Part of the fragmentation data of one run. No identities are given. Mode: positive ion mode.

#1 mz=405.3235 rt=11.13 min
137.1313 66
149.1287 113
150.1347 55
161.1441 63
163.0550 45
173.1310 73
177.1630 46
179.0681 70
187.1521 47
189.1639 90
191.1770 119
205.1967 61
213.1619 84
215.1804 46
217.1806 61
223.1392 61
231.2088 85
269.2200 79
365.2808 71
367.3363 52
385.3512 81
389.3233 53
402.2831 84
403.3011 999
405.3210 697

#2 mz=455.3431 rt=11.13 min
112.1157 46
119.0872 62
123.0819 25
123.1158 28
125.0587 69
143.1783 35
149.1344 25
153.0545 999
154.0593 171
155.0612 35
161.1373 30
171.0654 448
173.0696 27
199.1574 40
201.0876 110
217.1036 25
283.1930 218
284.1921 77
285.2035 55
355.3058 29
380.1002 38
413.2795 43
415.3010 80
416.2941 42
417.2163 24
417.3177 50
431.2863 37
436.2172 34
439.3567 32
452.3087 33
453.3170 84
453.4333 31

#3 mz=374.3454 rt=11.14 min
105.0702 146
119.0865 65
122.0967 68
141.9292 76
142.0762 86
149.1311 115
175.0627 90
179.1040 77
233.0966 74
259.1366 76
266.1077 78
288.6969 76
311.2968 96
372.1680 65
372.3162 81
374.3415 999

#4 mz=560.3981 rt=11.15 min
105.0693 35
121.0625 35
133.0648 41
135.0819 50
151.0776 155
152.0774 65
153.0883 35
179.0714 243
181.1227 161
197.0812 236
198.0896 35
207.0658 42
208.1323 40
236.1280 107
237.1305 40
239.0898 74
276.1242 62
279.0802 45
334.1268 95
335.1325 45
336.1404 86
339.1007 55
388.2453 47
389.2523 43
390.2675 37
391.2111 111
392.2140 45
446.2522 248
447.2554 60
448.2677 221
449.2721 61
451.2273 41
503.3365 52
557.4428 49
558.3784 663
560.3914 999

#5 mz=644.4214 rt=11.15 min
135.0792 56
147.0827 48
173.0630 47
188.1420 51
216.1323 54
219.1376 62
228.1406 134
232.1395 47
234.1476 116
235.1519 51
256.1335 154
262.1370 115
274.1422 201
275.1433 82
280.1554 120
283.1191 80
292.1550 58
302.1397 88
303.1396 49
320.1478 131
391.2116 51
472.2679 135
473.2691 90
474.2842 121
477.3178 71
528.3284 81
529.3321 66
532.2921 83
534.3021 123
584.3965 143
586.4117 82
587.4164 80
641.4475 61
642.3464 51
642.4444 96
644.4150 999

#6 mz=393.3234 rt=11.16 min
95.0898 72
107.0843 74
109.1017 64
110.1076 72
121.0253 78
123.1146 114
135.1192 85
137.1288 55
149.0244 320
149.0657 77
149.1372 77
153.0555 72
161.1305 58
163.1469 113
167.0289 101
167.0745 55
178.1679 59
179.1795 61
185.1250 95
191.1714 61
194.1069 82
209.1275 120
219.2130 55
229.1945 64
245.2208 64
265.1168 55
286.2722 85
327.2978 85
341.3212 64
359.3676 75
377.3703 101
391.1557 56
391.1951 56
391.3034 824
393.3213 999

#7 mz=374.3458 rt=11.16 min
103.0527 124
105.0694 217
106.0740 75
122.0976 82
133.1029 65
149.0242 66
175.0603 57
189.0706 41
190.0743 64
271.2795 48
372.1729 57
372.3217 79
374.3438 999

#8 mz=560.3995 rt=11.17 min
105.0712 59
133.0635 38
148.0739 35
151.0778 55
162.1567 35
179.0696 146
181.0883 37
182.1239 35
190.1246 35
197.0844 180
205.1176 34
236.1299 47
239.0865 45
254.1397 45
290.1312 50
305.1715 46
329.2977 38
334.1250 62
336.1425 75
369.2211 54
386.2286 49
388.2449 89
390.1893 56
446.2524 200
447.2548 95
448.2726 61
500.3255 35
500.3665 37
502.3171 38
503.3361 40
545.2048 37
557.4305 73
558.3112 47
558.3763 926
558.4435 63
560.3932 999

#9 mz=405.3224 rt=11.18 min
107.0844 78
109.1027 70
131.0869 59
133.1009 56
135.1213 78
145.1010 57
146.1033 76
147.1176 66
149.1334 127
159.1168 102
163.0626 67
163.1458 57
179.1072 75
179.1797 83
189.1665 60
195.1237 66
205.1916 78
207.0941 67
217.1977 57
231.0769 66
231.2088 59
245.2257 96
335.1519 86
353.3084 74
367.3391 59
385.3424 84
387.3304 78
389.3369 55
403.1166 72
403.3002 558
405.3204 999

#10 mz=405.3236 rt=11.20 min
121.1016 325
123.1150 146
137.1321 329
149.1347 202
151.0765 153
159.1092 221
161.0985 318
161.1361 153
163.1444 374
165.1613 251
171.1175 198
175.0548 191
175.1486 180
177.1632 165
179.1069 269
180.1099 299
189.0682 187
189.1739 165
191.1782 187
201.0899 247
204.1831 168
209.1405 157
243.2153 191
255.2090 176
273.2548 165
329.2925 183
385.3455 236
390.2421 180
402.2801 191
403.3034 999

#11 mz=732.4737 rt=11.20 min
173.1351 99
179.0667 77
187.0766 60
189.0856 78
203.1039 59
215.1464 105
227.1463 68
233.1660 73
239.1326 60
241.2151 77
242.1594 80
244.1581 77
253.0661 101
270.1428 56
302.1272 63
306.1725 136
324.1740 90
328.1460 94
346.1693 83
381.3051 56
453.2144 82
463.3214 95
498.2748 118
501.3168 104
558.3205 71
560.3145 141
562.2972 58
612.4067 59
670.4313 95
672.4446 103
673.4579 60
717.3779 56
728.5135 62
729.5113 56
730.4454 167
732.4673 999

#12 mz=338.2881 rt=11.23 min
134.0952 139
163.1470 25
205.1599 32
208.1878 26
220.1766 50
256.2640 91
257.2665 46
266.1894 33
266.2512 30
268.2050 27
336.3262 75
338.2847 999

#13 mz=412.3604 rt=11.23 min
105.0694 999
107.0834 360
109.1119 600
122.0920 562
145.0986 253
175.1495 297
177.0667 588
199.1430 569
255.1211 474
272.2050 379
282.0444 367
353.3134 316
377.3161 240
391.3228 442
393.3544 872
395.3723 310
396.2776 430
410.1627 500
410.2656 695
410.3471 474
410.4024 417

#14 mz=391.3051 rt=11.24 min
107.0827 107
113.1316 222
121.1061 125
125.0575 217
131.0885 130
135.1166 291
149.0218 601
149.1303 322
150.0338 122
153.0529 142
155.0884 149
161.1317 286
163.0396 130
165.1203 139
167.0304 242
171.0609 200
175.1505 93
177.1579 151
203.1937 144
254.1214 147
287.2699 115
344.3327 115
376.2242 142
389.1599 142
389.2970 169
391.3041 999

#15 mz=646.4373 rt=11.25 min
147.0794 21
173.1314 24
188.1461 30
189.1258 24
190.1601 27
191.1415 22
216.1394 87
222.1393 20
232.1306 21
234.1494 69
235.1356 31
244.1329 43
245.1401 21
262.1474 70
263.1473 26
280.1527 115
282.1556 20
293.1701 24
302.1365 32
414.2629 58
415.2711 26
472.2734 24
474.2841 97
475.2915 30
476.2976 22
477.3188 28
526.3824 63
527.3798 27
531.2337 23
534.3044 52
586.4069 132
587.4083 56
643.4383 27
644.4119 61
644.5322 26
646.4286 999

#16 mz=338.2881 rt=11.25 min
121.1082 18
134.0966 148
193.1642 15
205.1628 25
206.1662 32
208.1791 16
220.1851 25
221.1830 18
226.1578 12
256.2681 28
257.2732 18
266.1896 29
266.2480 18
267.1999 46
335.2342 14
336.3251 40
338.2847 999

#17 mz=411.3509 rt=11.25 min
101.0444 74
105.0517 82
105.0696 136
115.0372 60
122.0951 73
125.1329 63
134.1120 81
147.0327 77
148.0763 87
149.1358 126
157.1037 53
159.1170 54
180.0913 76
203.1811 67
209.2051 91
215.0852 110
217.1054 74
223.1489 88
238.1179 78
318.2013 81
363.3184 60
391.3361 93
392.3319 88
393.3476 117
394.3425 57
394.4076 83
395.3363 107
397.3431 83
408.3318 100
409.2508 107
409.3536 62
411.3466 999

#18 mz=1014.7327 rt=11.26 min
254.1385 27
477.3167 155
478.3232 45
500.3748 34
501.3725 21
558.3758 135
559.3814 54
560.3929 999
561.3957 292
562.3963 71
563.3541 90
564.3568 50

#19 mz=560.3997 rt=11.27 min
147.1200 21
151.0764 26
162.1303 31
163.1114 19
179.0705 30
181.1232 20
190.1219 61
197.0817 19
208.1359 38
209.1350 21
216.1007 32
218.1212 47
234.1085 23
236.1288 84
254.1384 23
276.1190 26
280.1551 19
303.1552 27
305.1733 37
332.1801 15
336.1431 22
369.2184 21
386.2307 16
388.2456 73
389.2493 17
448.2661 51
481.3577 15
498.3467 16
500.3693 57
501.3776 26
541.5005 15
557.4367 68
558.2240 15
558.3757 175
558.4404 28
560.3928 999

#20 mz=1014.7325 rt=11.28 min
386.2233 20
448.2663 25
477.3193 108
478.3201 93
499.3632 20
500.3705 44
501.3719 20
503.3311 22
558.3775 88
559.3820 48
560.3917 999
561.3936 383
562.4008 80
563.3549 82
564.3588 52
565.3776 27
633.3011 26
634.3050 25
651.3177 32

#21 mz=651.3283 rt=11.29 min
459.2180 75
460.2214 26
473.2349 198
474.2385 68
485.2344 74
486.2288 28
487.2469 28
503.2436 58
504.2486 29
513.2281 30
515.2451 87
516.2458 32
521.2562 29
531.2411 499
532.2429 225
533.2479 52
550.2587 36
559.2363 223
560.2374 76
561.2429 24
563.2985 29
573.2885 662
574.2906 317
575.2942 63
579.2614 84
580.2634 24
591.2608 106
592.2646 40
601.2830 137
602.2845 75
609.2700 75
610.2732 25
633.3093 380
634.3118 158
635.3115 30
651.3207 999

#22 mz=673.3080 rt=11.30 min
89.9063 49
129.0929 47
145.0427 47
149.1382 51
159.1143 47
187.1055 67
217.1230 51
233.0755 38
251.1313 54
255.2071 48
269.1830 38
279.0832 97
279.1454 43
327.2149 46
333.2044 39
469.2951 57
499.2098 39
511.2360 51
537.2274 125
557.2557 37
562.3358 39
565.2789 43
571.2350 58
572.2538 51
581.2151 51
582.2061 68
597.2845 42
613.2724 50
614.2858 64
631.2565 41
641.2856 50
669.4890 55
670.0405 42
671.3505 43
671.4713 57
673.3005 999

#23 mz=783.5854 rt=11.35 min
171.0076 24
281.1780 38
301.1407 90
302.1396 27
391.2835 149
392.2852 84
393.2982 999
394.3021 299
395.3078 47
396.2818 21
396.3243 29
401.3320 28
413.2668 840
414.2696 171
415.2646 41
505.1768 22

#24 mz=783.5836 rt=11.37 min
279.1570 28
301.1429 100
302.1441 22
391.2832 506
392.2861 179
393.2982 643
394.3010 133
395.3084 29
413.2671 999
414.2708 330
415.2736 52

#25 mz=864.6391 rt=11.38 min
171.0656 30
362.2314 62
363.2317 32
365.1938 36
391.2894 26
393.3071 25
394.3185 26
413.2679 88
414.2654 33
417.2462 25
466.2889 20
470.3492 21
471.3404 33
472.2642 21
472.3455 95
473.3469 37
474.3552 999
475.3570 346
476.3600 61
477.3173 505
478.2863 34
478.3190 187
479.3368 26
479.4269 22
480.3409 34
495.1078 20
495.2964 61
864.6293 23

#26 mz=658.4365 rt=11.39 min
145.0611 36
147.0827 62
150.1283 37
201.1303 44
219.1386 62
228.1401 101
230.1547 42
246.1488 127
247.1445 57
256.1331 59
257.2285 38
269.1518 43
274.1435 77
275.1503 39
292.1549 123
293.1555 36
310.1647 60
311.1711 34
353.2046 34
374.1462 47
375.1700 33
426.2565 42
443.3243 34
465.3334 57
486.2848 136
487.2916 66
487.2997 56
538.3840 88
539.4020 39
546.3047 68
547.3088 47
598.4070 108
599.4247 53
655.3102 90
655.4693 42
658.4282 999

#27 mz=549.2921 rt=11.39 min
147.1243 16
174.1336 20
248.1315 27
273.1233 17
353.6857 18
405.2020 26
433.2012 34
434.2007 36
434.2409 51
435.2558 92
436.2550 21
447.2167 104
448.2212 51
459.2054 21
461.2361 43
462.2363 40
476.2045 18
477.2206 23
477.2533 16
489.2703 22
491.2425 18
504.2480 29
516.2473 32
517.2526 27
520.2466 21
521.2871 104
522.2960 34
523.2947 18
537.5646 16
546.4004 30
547.2078 20
547.2704 216
547.3469 41
547.4099 20
547.5317 22
549.2867 999

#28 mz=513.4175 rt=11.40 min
71.9632 74
122.0990 66
123.0898 76
124.0888 169
149.1279 79
161.1312 53
184.1237 77
205.1118 77
223.1471 60
230.1165 60
259.1933 65
260.1233 74
382.3115 93
383.3169 81
413.2700 241
414.2702 130
415.2673 69
417.3151 51
494.2979 82
497.4144 86
503.9658 53
510.3761 166
511.2090 86
511.3021 88
511.3670 56
511.4954 55
513.4109 999

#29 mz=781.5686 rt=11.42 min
279.1579 30
301.1420 80
391.2824 673
392.2845 177
393.2906 27
413.2664 999
414.2697 194
415.2700 35

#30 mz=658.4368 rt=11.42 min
150.1319 20
200.1068 17
200.1461 23
201.1272 35
216.0988 24
219.1368 27
220.1392 24
228.1385 57
229.1421 36
230.1546 18
246.1490 117
247.1428 18
256.1323 104
274.1457 97
275.1454 23
292.1544 165
293.1581 27
310.1652 18
314.1364 19
374.1569 47
403.2049 21
425.2532 17
426.2621 44
427.2714 19
486.2826 115
487.2854 39
538.3886 47
539.3881 35
546.3056 44
547.3109 36
598.4070 100
599.4066 70
600.4182 33
654.3432 17
655.4633 33
658.4308 999

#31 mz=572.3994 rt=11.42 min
98.0560 18
147.1154 23
157.1054 22
174.1257 22
175.1113 33
177.0916 23
202.1209 152
203.1072 25
203.1245 37
220.1337 38
230.1182 41
248.1287 75
249.1376 23
266.1419 39
288.1193 63
292.1579 22
317.1696 29
318.1723 19
339.2235 16
348.1392 64
349.1388 23
400.2463 61
401.2457 44
460.2682 94
461.2681 27
478.3794 19
479.3785 17
512.3723 36
513.3719 53
569.3172 25
569.4039 22
569.4366 36
570.2601 18
570.3691 18
570.4348 35
572.3909 999

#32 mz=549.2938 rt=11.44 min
147.1181 7
175.1124 11
202.1248 18
220.1353 10
221.1183 11
248.1291 67
249.1286 18
266.1399 64
267.1427 11
378.2633 18
405.2050 8
419.2140 12
433.2007 31
434.2471 32
435.2552 92
436.2565 38
437.2653 9
447.2188 80
448.2188 24
448.2550 15
449.2289 11
461.2351 25
462.2403 24
463.2352 8
476.2577 8
489.2701 9
505.2204 7
517.2571 20
520.2448 27
521.2915 128
522.2499 14
522.2935 63
523.2948 11
534.2657 15
547.2680 25
549.2868 999

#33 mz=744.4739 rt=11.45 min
119.0856 85
184.0812 80
193.1548 64
227.1368 67
229.1597 76
254.1567 153
273.1487 73
282.1473 69
291.1571 69
318.1715 162
336.1843 97
337.1793 75
379.2169 115
380.3243 69
381.3191 84
393.3160 85
405.3195 174
406.3156 175
407.3325 96
408.3395 75
412.3598 66
491.3473 100
503.2586 66
503.3014 82
512.3004 67
624.4292 158
625.4503 109
632.3417 78
684.4421 258
685.4746 143
686.4676 98
741.4851 110
741.6095 177
742.4886 113
742.6159 105
744.4649 999

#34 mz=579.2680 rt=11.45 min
225.0707 16
285.1460 19
292.1495 40
368.1770 17
405.2251 34
406.2177 18
418.2065 15
419.2206 17
420.2304 92
421.2350 64
422.2371 22
449.2591 22
453.2528 16
461.2309 23
475.2419 32
478.2427 17
487.2198 19
488.2210 25
490.2385 15
491.2668 21
492.2148 23
503.2427 312
504.2471 127
505.2476 46
506.2862 17
507.2729 39
508.2779 36
535.2695 225
536.2720 93
537.2794 33
551.2668 75
552.2703 40
576.4009 18
577.3647 31
577.4696 15
579.2596 999

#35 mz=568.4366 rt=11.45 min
131.0845 100
133.1022 146
148.1139 102
157.1008 138
159.1176 113
174.1274 88
175.1111 198
190.1225 84
193.1236 145
202.1239 951
203.1276 97
209.1326 108
220.1339 466
224.1506 86
230.1148 178
248.1294 946
249.1295 132
266.1385 999
267.1404 142
288.1212 268
317.1701 120
348.1416 153
378.2644 271
379.2687 94
380.2627 93
400.2458 619
401.2488 130
460.2682 313
476.3629 302
477.3662 110
490.3865 104
512.3709 375
548.3437 96
565.2711 260
566.2828 153
568.4302 379

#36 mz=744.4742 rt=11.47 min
149.1331 291
159.1216 264
245.1514 258
249.1568 273
254.1546 215
272.1598 225
273.1567 243
282.1466 546
291.1603 310
295.1602 249
300.1582 647
318.1671 531
336.1812 355
338.3399 911
339.2013 255
339.3388 443
379.3035 243
405.3198 568
406.3168 349
407.3333 999
409.3287 455
411.2649 291
412.3545 346
413.2621 212
486.3574 222
491.3494 316
572.3132 325
579.2452 219
625.4521 383
633.3293 282
684.4465 607
685.4632 361
686.4792 377
741.4716 261
741.6121 513
742.5057 246

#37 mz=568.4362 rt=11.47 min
133.0981 56
146.1127 63
147.0471 53
147.1164 146
159.1145 77
174.1278 94
175.1121 139
176.1145 54
191.1366 50
202.1234 526
203.1125 60
219.1730 54
220.1340 289
221.1153 51
223.1479 54
230.1156 103
231.1185 66
248.1272 719
249.1315 208
266.1389 999
267.1420 160
288.1201 134
317.1728 73
348.1401 178
360.2550 57
378.2646 200
379.2575 64
400.2453 378
401.2472 61
460.2672 336
476.3607 183
477.3730 62
512.3700 431
525.4370 58
565.2828 109
566.3914 68

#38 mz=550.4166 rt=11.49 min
137.0596 94
146.1174 98
147.1164 128
159.1155 66
174.1289 103
175.1105 228
176.1147 59
193.1222 106
197.1327 61
202.1217 402
203.1078 87
203.1268 91
220.1330 254
221.1223 69
225.1224 113
230.1186 140
231.1200 60
243.1352 62
248.1273 888
249.1303 192
250.1334 70
266.1397 999
267.1412 195
302.1841 57
337.2440 62
355.2586 111
378.2644 395
379.2647 103
435.2552 95
447.2138 77
489.2574 68
520.2497 70
521.2936 71
547.3782 92
547.4515 72
548.3912 109

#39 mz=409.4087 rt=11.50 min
95.0849 354
103.0532 151
105.0692 473
107.0848 186
109.1011 554
111.1165 227
121.1010 239
123.1152 320
135.1168 140
137.1323 209
139.1139 179
149.1307 149
151.1503 276
163.1446 158
165.1620 267
171.0082 157
179.1800 151
188.1414 250
189.0157 252
193.1947 142
214.0884 171
221.2216 142
239.2327 153
275.2782 157
301.1408 949
308.2945 188
320.2925 158
321.3105 166
373.3829 349
384.3685 225
391.1915 158
391.3535 365
391.3885 468
392.4008 145
407.1404 151
407.3318 999

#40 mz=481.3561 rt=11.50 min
109.0681 84
121.0988 154
125.0595 86
133.1004 130
134.0951 79
148.1124 342
149.0954 73
151.1092 94
159.1179 84
166.1247 130
167.1091 146
176.1073 121
177.1086 105
180.1950 100
182.1572 81
194.1129 84
195.1202 105
196.1315 88
222.1115 999
223.1152 184
240.1230 202
241.1217 147
243.1399 63
334.2443 262
381.3162 83
439.2964 203
439.5121 86
440.3098 107
441.3219 94
443.3215 100
478.4370 181
479.2543 121
479.3296 66
479.3667 217
479.4414 122
481.3492 675

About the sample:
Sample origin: Cyanobacteria
MS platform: maXis
Preparation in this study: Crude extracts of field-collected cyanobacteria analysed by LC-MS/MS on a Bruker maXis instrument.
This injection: method: maXis LC-MS/MS; material: field-collected marine cyanobacteria crude extract
Title: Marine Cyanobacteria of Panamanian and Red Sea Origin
